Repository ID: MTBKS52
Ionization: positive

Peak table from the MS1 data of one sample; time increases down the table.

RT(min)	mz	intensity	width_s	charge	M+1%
16.84	749.546	1.1e1	6	-	-
16.85	538.534	5.8e1	7	-	-
16.85	565.558	4.7e1	3	-	-
16.85	647.632	3.7e1	3	-	-
16.85	406.333	3.6e1	7	-	-
16.85	512.513	3.4e1	6	-	-
16.85	709.692	3.0e1	10	-	-
16.85	541.128	2.7e1	5	-	-
16.85	723.665	2.4e1	6	-	-
16.85	702.524	1.4e1	5	-	-
16.85	105.957	1.0e1	4	-	-
16.85	659.527	1.9e1	4	-	-
16.86	676.671	5.9e1	7	-	-
16.86	633.612	4.9e1	12	-	-
16.86	538.177	3.8e1	5	-	-
16.86	385.293	3.7e1	4	-	-
16.86	501.403	1.8e1	4	-	-
16.87	624.636	5.6e1	4	-	-
16.87	552.547	5.6e1	6	-	-
16.87	524.524	4.8e1	9	-	-
16.87	553.561	4.4e1	3	-	-
16.87	102.130	3.6e1	48	-	-
16.87	569.583	3.1e1	11	-	-
16.87	619.437	1.9e1	4	-	-
16.87	492.462	1.8e1	5	-	-
16.87	170.100	1.2e1	5	-	-
16.88	538.540	5.7e1	7	-	-
16.88	568.572	5.5e1	4	-	-
16.88	399.314	2.5e1	4	-	-
16.88	491.437	1.4e1	6	-	-
16.89	674.651	5.3e1	5	-	-
16.89	565.550	4.7e1	5	-	-
16.89	670.633	4.1e1	4	-	-
16.89	508.485	3.8e1	9	-	-
16.89	535.496	3.7e1	8	-	-
16.89	569.597	2.9e1	4	-	-
16.89	483.453	1.7e1	6	-	-
16.90	609.616	5.7e1	7	-	-
16.90	562.536	5.6e1	6	-	-
16.90	631.590	5.2e1	4	-	-
16.90	554.557	4.6e1	5	-	-
16.90	561.513	3.7e1	7	-	-
16.90	659.620	3.5e1	7	-	-
16.90	518.482	2.3e1	8	-	-
16.90	410.347	1.5e1	6	-	-
16.90	710.689	3.0e1	3	-	-
16.90	533.480	2.5e1	7	-	-
16.90	494.474	2.0e1	9	-	-
16.90	505.457	1.8e1	6	-	-
16.91	644.603	5.2e1	6	-	-
16.91	637.643	4.6e1	11	-	-
16.91	649.652	4.2e1	3	-	-
16.91	563.533	4.0e1	4	-	-
16.91	642.610	3.9e1	4	-	-
16.91	547.503	3.7e1	9	-	-
16.91	655.596	3.4e1	5	-	-
16.91	657.596	3.3e1	5	-	-
16.91	559.499	3.0e1	9	-	-
16.91	711.703	2.5e1	4	-	-
16.91	740.698	2.4e1	3	-	-
16.91	715.207	1.3e1	4	-	-
16.92	635.627	4.7e1	6	-	-
16.92	623.629	4.5e1	12	-	-
16.92	520.483	3.4e1	9	-	-
16.92	519.466	2.6e1	4	-	-
16.92	521.488	2.4e1	9	-	-
16.92	717.695	2.3e1	3	-	-
16.92	571.481	2.1e1	3	-	-
16.92	124.086	1.0e1	4	-	-
16.93	644.614	5.9e1	6	-	-
16.93	576.557	5.8e1	5	-	-
16.93	708.690	4.2e1	5	-	-
16.93	699.632	3.7e1	8	-	-
16.93	553.544	3.6e1	4	-	-
16.93	716.712	2.5e1	4	-	-
16.94	686.650	4.3e1	3	-	-
16.94	313.238	3.3e1	15	-	-
16.94	654.582	3.0e1	8	-	-
16.94	530.462	2.1e1	8	-	-
16.94	449.385	1.1e1	6	-	-
16.95	616.583	5.5e1	5	-	-
16.95	642.594	4.7e1	15	-	-
16.95	556.473	2.1e1	6	-	-
16.95	533.376	1.4e1	6	-	-
16.96	579.558	5.6e1	8	-	-
16.96	601.547	4.7e1	8	-	-
16.96	708.504	1.8e1	5	-	-
16.96	541.556	1.7e1	5	-	-
16.96	522.501	4.4e1	10	-	-
16.96	512.527	3.5e1	7	-	-
16.96	217.107	3.1e1	6	-	-
16.96	506.463	2.9e1	4	-	-
16.97	649.647	5.2e1	3	-	-
16.97	630.601	4.7e1	5	-	-
16.97	647.624	4.2e1	6	-	-
16.97	703.695	2.9e1	7	-	-
16.97	170.095	1.3e1	6	-	-
16.98	656.598	4.7e1	4	-	-
16.98	544.471	3.0e1	5	-	-
16.98	482.457	2.9e1	6	-	-
